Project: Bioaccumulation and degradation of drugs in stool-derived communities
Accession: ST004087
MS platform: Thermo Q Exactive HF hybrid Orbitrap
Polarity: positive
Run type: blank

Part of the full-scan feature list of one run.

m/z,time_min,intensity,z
192.102,1.33,4.8e4,-
229.144,1.33,4.0e4,-
170.154,1.34,5.4e5,1
153.127,1.34,1.3e5,-
214.034,1.34,1.1e5,-
155.082,1.34,7.4e4,-
207.088,1.34,6.5e4,-
124.062,1.34,6.4e4,-
256.175,1.34,6.2e4,-
155.118,1.34,5.4e4,-
98.962,1.34,4.5e4,-
243.018,1.34,4.3e4,-
198.134,1.34,4.0e4,-
214.101,1.34,1.6e5,-
139.050,1.34,1.1e5,-
145.072,1.34,6.4e4,-
163.096,1.34,6.0e4,-
345.848,1.34,6.0e4,-
238.165,1.34,5.4e4,-
73.065,1.34,5.0e4,-
213.983,1.35,3.1e5,-
144.138,1.35,1.4e5,-
179.143,1.35,9.2e4,-
199.108,1.35,6.1e4,-
199.917,1.35,3.9e4,-
199.080,1.36,1.0e5,-
124.112,1.36,8.8e4,-
282.911,1.36,6.7e4,-
235.169,1.36,4.6e4,-
167.118,1.36,4.4e4,-
385.351,1.36,1.9e5,-
77.039,1.36,1.3e5,-
170.961,1.36,1.1e5,-
143.126,1.36,6.3e4,-
175.083,1.36,5.6e4,-
163.124,1.36,5.0e4,-
127.112,1.36,4.7e4,-
266.165,1.36,4.5e4,-
191.962,1.37,4.5e5,-
308.858,1.37,1.3e5,-
169.122,1.37,7.1e4,-
190.123,1.37,6.1e4,-
144.066,1.37,5.7e4,-
288.891,1.37,5.3e4,-
137.096,1.37,5.2e4,-
232.989,1.38,1.1e5,-
182.942,1.38,7.5e4,-
126.137,1.38,7.5e4,-
196.221,1.38,6.1e4,-
112.051,1.38,6.1e4,-
188.128,1.38,5.2e4,-
150.027,1.38,4.7e4,-
356.316,1.38,4.3e4,-
288.196,1.38,4.2e5,-
174.957,1.38,8.4e4,-
173.960,1.38,6.7e4,-
102.066,1.38,6.5e4,-
182.022,1.38,5.9e4,-
99.092,1.38,4.2e4,-
196.119,1.39,9.6e4,-
271.167,1.39,7.0e4,-
178.035,1.39,4.7e4,-
123.092,1.40,3.7e5,-
664.457,1.40,8.1e4,-
159.157,1.40,7.4e4,-
139.095,1.40,5.3e4,-
214.101,1.40,2.0e5,-
566.570,1.40,1.6e5,-
196.180,1.40,1.3e5,-
139.050,1.40,1.2e5,-
282.207,1.40,1.1e5,-
289.199,1.40,1.0e5,-
282.279,1.40,8.8e4,-
230.085,1.40,6.4e4,-
125.096,1.40,6.2e4,-
201.998,1.40,6.0e4,-
196.155,1.40,5.8e4,-
111.985,1.40,4.1e4,-
181.122,1.41,8.2e4,-
420.332,1.41,6.7e4,-
105.070,1.41,6.5e4,-
344.228,1.41,6.0e4,-
228.069,1.41,5.8e4,-
102.147,1.41,5.5e4,-
165.091,1.41,5.4e4,-
224.989,1.41,5.0e4,-
160.023,1.41,4.9e4,-
452.395,1.41,4.2e4,-
193.959,1.42,1.6e5,-
126.091,1.42,5.5e4,-
148.112,1.42,5.1e4,-
192.102,1.43,6.8e4,-
180.102,1.43,5.3e4,-
144.066,1.43,4.8e4,-
282.911,1.43,4.3e4,-
230.175,1.43,4.0e4,-
384.347,1.43,5.8e5,-
218.154,1.43,4.8e5,-
565.567,1.43,3.9e5,-
415.211,1.43,1.0e5,-
294.206,1.43,8.5e4,-
101.108,1.43,6.3e4,-
327.078,1.43,6.2e4,-
197.167,1.43,6.1e4,-
424.363,1.43,5.6e4,-
153.102,1.43,5.0e4,-
100.040,1.43,5.0e4,-
111.081,1.43,4.7e4,-
112.040,1.43,4.2e4,-
117.074,1.43,3.8e4,-
340.212,1.43,3.7e4,-
158.154,1.44,6.1e5,-
338.342,1.44,4.9e5,-
77.040,1.44,1.4e5,-
214.070,1.44,9.5e4,-
99.513,1.44,7.6e4,-
270.279,1.44,6.1e4,-
201.999,1.44,5.8e4,-
91.059,1.44,5.7e4,-
160.973,1.44,5.2e4,-
288.891,1.44,3.8e4,-
272.150,1.45,7.4e4,-
252.181,1.45,5.8e4,-
167.082,1.45,5.2e4,-
262.180,1.45,1.1e5,-
312.217,1.45,5.8e4,-
159.121,1.45,5.8e4,-
133.079,1.45,4.9e4,-
227.128,1.45,4.5e4,-
394.353,1.46,7.8e4,-
709.515,1.46,6.4e4,-
167.107,1.46,6.1e4,-
138.103,1.46,5.7e4,-
168.920,1.46,5.0e4,-
189.123,1.46,4.8e4,-
149.117,1.46,4.5e4,-
98.962,1.46,4.0e4,-
167.154,1.47,5.2e4,-
433.242,1.47,5.0e4,-
302.305,1.47,4.3e4,-
236.149,1.47,3.5e4,-
124.082,1.47,7.5e4,-
311.185,1.47,7.1e4,-
300.921,1.47,6.7e4,-
460.270,1.47,6.0e4,-
211.169,1.47,5.2e4,-
167.101,1.48,2.3e5,-
193.108,1.48,1.7e5,-
196.155,1.48,7.8e4,-
197.167,1.48,6.2e4,-
102.066,1.48,4.5e4,-
62.044,1.48,4.5e4,-
231.170,1.48,4.5e4,-
372.978,1.48,4.0e4,-
169.097,1.49,6.9e4,-
145.122,1.49,6.0e4,-
393.220,1.49,5.5e4,-
291.885,1.49,4.1e4,-
244.191,1.49,1.2e5,-
196.121,1.49,7.2e4,-
251.128,1.49,6.6e4,-
152.082,1.49,4.9e4,-
148.087,1.49,4.3e4,-
239.164,1.49,4.3e4,-
139.050,1.50,1.5e5,-
179.128,1.50,7.1e4,-
73.077,1.50,6.3e4,-
336.326,1.50,5.5e4,-
256.263,1.50,5.2e4,-
192.102,1.50,4.5e4,-
198.236,1.50,4.0e4,-
198.177,1.51,1.8e5,-
113.060,1.51,5.3e4,-
158.972,1.51,4.4e4,-
216.159,1.51,4.3e4,-
212.165,1.52,1.8e5,-
141.091,1.52,8.2e4,-
188.128,1.52,6.9e4,-
73.065,1.52,6.2e4,-
99.092,1.52,5.4e4,-
148.112,1.52,4.6e4,-
228.196,1.52,3.4e5,-
202.975,1.52,1.2e5,-
386.874,1.52,9.7e4,-
196.219,1.52,8.4e4,-
249.206,1.52,5.9e4,-
129.102,1.52,5.2e4,-
205.017,1.52,4.2e4,-
249.135,1.53,1.5e5,-
77.039,1.53,1.3e5,-
171.138,1.53,1.2e5,-
351.235,1.53,9.0e4,-
150.128,1.53,8.7e4,-
231.143,1.53,7.1e4,-
196.180,1.54,1.4e5,-
201.999,1.54,5.6e4,-
271.167,1.54,5.1e4,-
152.107,1.54,5.8e4,-
330.009,1.54,5.3e4,-
208.170,1.54,5.1e4,-
117.102,1.55,1.1e5,-
184.989,1.55,9.5e4,-
214.149,1.55,7.6e4,-
242.284,1.56,2.1e5,-
214.102,1.56,1.9e5,-
77.039,1.56,1.3e5,-
385.245,1.56,1.3e5,-
226.180,1.56,8.4e4,-
180.102,1.56,6.8e4,-
182.971,1.56,6.1e4,-
189.149,1.56,5.8e4,-
195.138,1.56,5.1e4,-
165.114,1.56,2.4e5,-
239.149,1.56,1.1e5,-
218.981,1.56,1.1e5,-
256.175,1.56,7.5e4,-
141.066,1.56,7.1e4,-
143.126,1.56,6.9e4,-
165.091,1.56,6.6e4,-
122.071,1.56,6.1e4,-
408.368,1.56,5.5e4,-
190.123,1.56,5.5e4,-
182.022,1.56,5.1e4,-
312.217,1.56,4.7e4,-
105.034,1.57,7.7e4,-
172.097,1.57,6.0e4,-
424.363,1.57,5.6e4,-
165.137,1.57,5.5e4,-
208.191,1.57,3.9e4,-
130.123,1.58,1.2e5,-
77.039,1.58,1.2e5,-
183.030,1.58,1.1e5,-
241.002,1.58,8.9e4,-
168.138,1.58,7.8e4,-
167.082,1.58,7.0e4,-
125.096,1.58,5.8e4,-
196.048,1.58,5.4e4,-
149.117,1.58,4.8e4,-
109.076,1.58,1.1e5,-
96.962,1.58,7.5e4,-
196.222,1.58,6.1e4,-
140.071,1.58,6.0e4,-
108.074,1.58,5.5e4,-
99.513,1.58,5.5e4,-
72.045,1.59,1.8e5,-
139.112,1.59,8.0e4,-
138.055,1.59,6.8e4,-
224.988,1.59,5.7e4,-
198.134,1.59,4.7e4,-
154.123,1.60,1.1e5,-
73.085,1.60,6.7e4,-
221.138,1.60,6.2e4,-
96.972,1.60,6.1e4,-
227.201,1.60,4.4e4,-
183.985,1.61,1.7e5,-
253.180,1.61,7.6e4,-
133.079,1.61,4.4e4,-
182.939,1.61,1.1e5,-
155.107,1.61,1.0e5,-
197.001,1.61,9.5e4,-
300.202,1.61,9.1e4,-
62.044,1.61,5.4e4,-
190.098,1.61,5.4e4,-
182.976,1.62,2.3e5,-
198.149,1.62,9.0e4,-
344.228,1.62,7.1e4,-
291.884,1.62,7.0e4,-
94.065,1.63,1.5e5,-
77.039,1.63,1.5e5,-
102.124,1.63,7.8e4,-
231.143,1.63,7.0e4,-
171.993,1.63,6.7e4,-
316.891,1.63,6.7e4,-
163.124,1.63,5.2e4,-
148.097,1.63,3.7e5,-
99.014,1.63,1.4e5,-
354.932,1.63,1.1e5,-
160.973,1.63,7.0e4,-
160.023,1.63,7.0e4,-
213.160,1.63,6.1e4,-
190.978,1.63,6.1e4,-
295.871,1.63,6.0e4,-
214.068,1.63,5.9e4,-
127.075,1.63,5.8e4,-
271.167,1.63,5.6e4,-
165.102,1.63,5.0e4,-
276.897,1.63,4.4e4,-
366.798,1.63,3.6e4,-
180.022,1.64,1.3e5,-
304.892,1.64,9.7e4,-
455.807,1.64,5.8e4,-
178.035,1.64,5.2e4,-
182.993,1.65,1.8e5,-
139.999,1.65,1.5e5,-
182.081,1.65,1.4e5,-
117.066,1.65,8.9e4,-
181.122,1.65,5.7e4,-
102.147,1.65,5.5e4,-
112.051,1.65,4.5e4,-
98.072,1.65,3.2e5,-
214.032,1.65,1.4e5,-
231.124,1.65,1.3e5,-
182.941,1.65,1.3e5,-
290.269,1.65,1.0e5,-
187.126,1.65,1.0e5,-
147.984,1.65,8.8e4,-
183.001,1.65,8.6e4,-
102.109,1.65,8.5e4,-
272.150,1.65,7.9e4,-
150.027,1.65,7.4e4,-
137.998,1.65,7.3e4,-
182.190,1.65,6.7e4,-
143.126,1.65,5.8e4,-
173.001,1.65,4.7e4,-
110.060,1.66,2.5e5,-
182.976,1.66,2.2e5,-
123.100,1.66,1.7e5,-
157.974,1.66,1.6e5,-
99.056,1.66,1.3e5,-
99.014,1.66,1.0e5,-
306.902,1.66,8.2e4,-
331.916,1.66,7.8e4,-
196.156,1.66,6.2e4,-
201.999,1.66,6.0e4,-
107.518,1.66,5.9e4,-
75.056,1.66,5.7e4,-
194.081,1.66,5.3e4,-
182.995,1.67,2.0e5,-
198.177,1.67,1.9e5,-
288.891,1.67,1.3e5,-
183.032,1.67,1.2e5,-
203.126,1.67,8.3e4,-
153.091,1.67,7.6e4,-
80.021,1.67,7.3e4,-
302.305,1.67,1.6e5,-
196.162,1.67,1.2e5,-
309.227,1.67,9.5e4,-
69.045,1.67,9.5e4,-
200.192,1.67,9.1e4,-
197.167,1.67,7.6e4,-
133.061,1.67,7.5e4,-
111.081,1.67,6.9e4,-
167.082,1.67,6.1e4,-
189.113,1.67,5.8e4,-
182.978,1.68,1.8e5,-
396.903,1.68,1.6e5,-
228.232,1.68,8.8e4,-
186.185,1.68,8.8e4,-
134.045,1.68,8.5e4,-
330.337,1.68,8.4e4,-
88.040,1.68,8.1e4,-
221.154,1.68,6.4e4,-
105.070,1.68,6.2e4,-
99.081,1.68,5.8e4,-
173.128,1.68,4.7e4,-
192.159,1.69,5.6e5,1
158.972,1.69,1.0e5,-
81.045,1.69,8.3e4,-
388.342,1.69,7.8e4,-
141.090,1.69,7.7e4,-
264.873,1.69,6.3e4,-
235.119,1.69,5.6e4,-
130.159,1.70,4.7e5,-
97.515,1.70,1.8e5,-
211.144,1.70,1.1e5,-
277.191,1.70,1.1e5,-
184.108,1.70,9.9e4,-
155.082,1.70,9.6e4,-
126.074,1.70,2.9e5,-
299.913,1.70,2.5e5,-
154.086,1.70,1.5e5,-
109.101,1.70,7.4e4,-
102.110,1.70,6.8e4,-
293.196,1.70,5.3e4,-
144.102,1.71,3.3e5,-
302.916,1.71,3.3e5,-
99.014,1.71,2.1e5,-
307.900,1.71,1.4e5,-
214.030,1.71,1.4e5,-
304.191,1.71,1.3e5,-
120.056,1.71,1.2e5,-
170.961,1.71,8.0e4,-
163.991,1.71,5.6e4,-
274.274,1.72,6.9e5,1
140.962,1.72,2.6e5,-
77.039,1.72,2.2e5,-
212.118,1.72,1.8e5,-
214.148,1.72,1.6e5,-
405.824,1.72,1.4e5,-
230.248,1.72,1.4e5,-
300.921,1.72,1.3e5,-
214.105,1.72,1.3e5,-
286.892,1.72,1.2e5,-
102.066,1.72,1.1e5,-
95.974,1.72,9.6e4,-
196.220,1.72,8.5e4,-
330.009,1.72,7.5e4,-
139.087,1.72,7.4e4,-
201.976,1.72,6.8e4,-
143.107,1.72,6.4e4,-
